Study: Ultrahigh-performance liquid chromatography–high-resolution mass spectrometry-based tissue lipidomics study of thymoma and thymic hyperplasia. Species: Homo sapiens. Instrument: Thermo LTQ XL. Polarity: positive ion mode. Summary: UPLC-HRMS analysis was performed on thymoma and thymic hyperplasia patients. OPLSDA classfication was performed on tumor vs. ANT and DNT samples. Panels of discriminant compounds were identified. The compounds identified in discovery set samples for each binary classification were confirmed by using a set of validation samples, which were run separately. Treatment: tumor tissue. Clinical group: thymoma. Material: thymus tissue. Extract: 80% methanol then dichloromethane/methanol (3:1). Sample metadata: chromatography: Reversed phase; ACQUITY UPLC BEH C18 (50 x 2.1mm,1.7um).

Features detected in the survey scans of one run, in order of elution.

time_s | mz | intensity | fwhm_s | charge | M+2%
659 | 788.355 | 1.5e4 | 24 | - | -
659 | 788.238 | 1.4e4 | 13 | - | -
659 | 753.586 | 1.4e4 | 15 | - | -
659 | 788.940 | 1.4e4 | 14 | - | -
659 | 804.587 | 1.4e4 | 14 | 1 | -
659 | 788.304 | 1.3e4 | 19 | 2 | -
659 | 804.574 | 1.2e4 | 21 | - | -
659 | 789.375 | 1.2e4 | 13 | - | -
659 | 788.989 | 1.1e4 | 13 | - | -
659 | 788.319 | 1.0e4 | 6 | - | -
659 | 618.323 | 1.0e4 | 16 | - | -
659 | 791.198 | 1.0e4 | 16 | - | -
660 | 788.553 | 8.2e4 | 14 | 1 | -
660 | 788.489 | 3.3e4 | 15 | 1 | 27
660 | 788.763 | 2.8e4 | 10 | 1 | -
660 | 789.492 | 1.9e4 | 14 | 1 | -
660 | 789.736 | 1.6e4 | 14 | - | -
660 | 762.643 | 1.4e4 | 7 | - | -
660 | 752.612 | 1.0e4 | 11 | - | -
661 | 811.635 | 4.9e4 | 14 | - | -
661 | 752.529 | 2.7e4 | 9 | - | -
661 | 752.607 | 1.5e4 | 16 | - | -
661 | 384.335 | 1.3e4 | 16 | - | -
661 | 202.920 | 1.1e4 | 17 | - | -
661 | 753.599 | 1.0e4 | 10 | - | -
661 | 826.570 | 3.6e4 | 20 | - | -
661 | 811.708 | 3.3e4 | 14 | 1 | -
661 | 788.379 | 2.1e4 | 17 | - | -
661 | 834.651 | 1.5e4 | 13 | - | -
661 | 618.581 | 1.5e4 | 12 | - | -
661 | 413.785 | 1.3e4 | 14 | - | -
662 | 787.660 | 5.4e4 | 18 | - | -
662 | 762.560 | 1.2e4 | 9 | - | -
662 | 872.568 | 1.0e4 | 22 | - | -
663 | 734.605 | 2.9e4 | 18 | 1 | -
663 | 788.750 | 1.7e4 | 11 | - | -
663 | 641.511 | 1.5e4 | 23 | - | -
663 | 1172.958 | 1.0e4 | 21 | - | -
663 | 966.131 | 1.0e4 | 5 | - | -
664 | 798.636 | 4.2e4 | 26 | - | -
664 | 198.298 | 3.1e4 | 6 | - | -
664 | 717.562 | 1.4e4 | 24 | - | -
664 | 800.640 | 1.1e4 | 12 | - | -
665 | 760.621 | 1.2e4 | 5 | 1 | -
666 | 811.712 | 1.7e4 | 10 | 1 | -
667 | 799.638 | 3.1e4 | 15 | - | -
668 | 657.485 | 2.0e4 | 17 | - | -
669 | 644.560 | 1.8e4 | 12 | - | -
669 | 812.643 | 1.5e4 | 9 | - | -
671 | 788.539 | 2.2e4 | 22 | - | -
671 | 890.661 | 1.5e4 | 17 | - | -
671 | 814.598 | 1.1e4 | 7 | - | -
671 | 814.693 | 1.0e4 | 27 | - | -
672 | 662.572 | 9.3e4 | 21 | 1 | -
672 | 780.579 | 2.5e4 | 7 | - | -
672 | 730.577 | 2.4e4 | 14 | - | -
672 | 648.555 | 2.3e4 | 16 | 1 | -
672 | 762.641 | 1.2e4 | 27 | - | -
672 | 658.488 | 1.2e4 | 12 | - | -
672 | 752.599 | 1.1e4 | 16 | - | -
673 | 644.597 | 5.5e4 | 15 | 1 | -
674 | 200.169 | 1.8e4 | 20 | - | -
675 | 731.580 | 1.2e4 | 18 | - | -
676 | 788.692 | 2.6e4 | 7 | - | -
677 | 566.550 | 2.6e4 | 22 | 1 | -
677 | 817.639 | 2.5e4 | 23 | - | -
678 | 384.336 | 1.6e4 | 27 | - | -
678 | 338.333 | 1.1e4 | 35 | - | -
678 | 615.495 | 1.0e4 | 24 | - | -
680 | 840.647 | 6.5e4 | 25 | 1 | 13
680 | 837.682 | 1.6e4 | 45 | - | -
681 | 768.590 | 1.1e4 | 31 | - | -
683 | 664.588 | 1.3e4 | 40 | - | -
685 | 708.511 | 1.1e4 | 40 | - | -
686 | 789.555 | 1.7e4 | 5 | - | -
687 | 756.581 | 3.0e4 | 20 | - | -
688 | 823.638 | 2.9e4 | 22 | - | -
688 | 825.654 | 1.7e4 | 22 | - | -
688 | 815.597 | 1.5e4 | 12 | - | -
688 | 790.596 | 1.3e4 | 10 | - | -
688 | 762.577 | 1.2e4 | 10 | - | -
688 | 811.628 | 1.1e4 | 8 | - | -
691 | 789.590 | 2.9e4 | 15 | - | -
691 | 384.337 | 1.7e4 | 7 | - | -
691 | 688.587 | 1.4e4 | 13 | 1 | -
692 | 814.594 | 2.4e4 | 13 | - | -
692 | 788.687 | 2.1e4 | 10 | - | -
692 | 200.173 | 1.3e4 | 7 | - | -
693 | 198.299 | 2.0e4 | 4 | - | -
693 | 565.566 | 2.0e4 | 14 | 1 | -
694 | 788.593 | 6.3e4 | 33 | - | -
694 | 429.415 | 1.3e4 | 19 | - | -
694 | 720.554 | 1.2e4 | 17 | 1 | -
696 | 766.575 | 4.7e4 | 19 | - | -
696 | 788.572 | 2.3e4 | 5 | 1 | -
697 | 788.661 | 4.2e4 | 11 | - | -
697 | 822.599 | 2.0e4 | 21 | 1 | -
697 | 789.679 | 1.1e4 | 18 | - | -
697 | 752.540 | 1.0e4 | 15 | - | -
697 | 788.539 | 2.2e4 | 16 | - | -
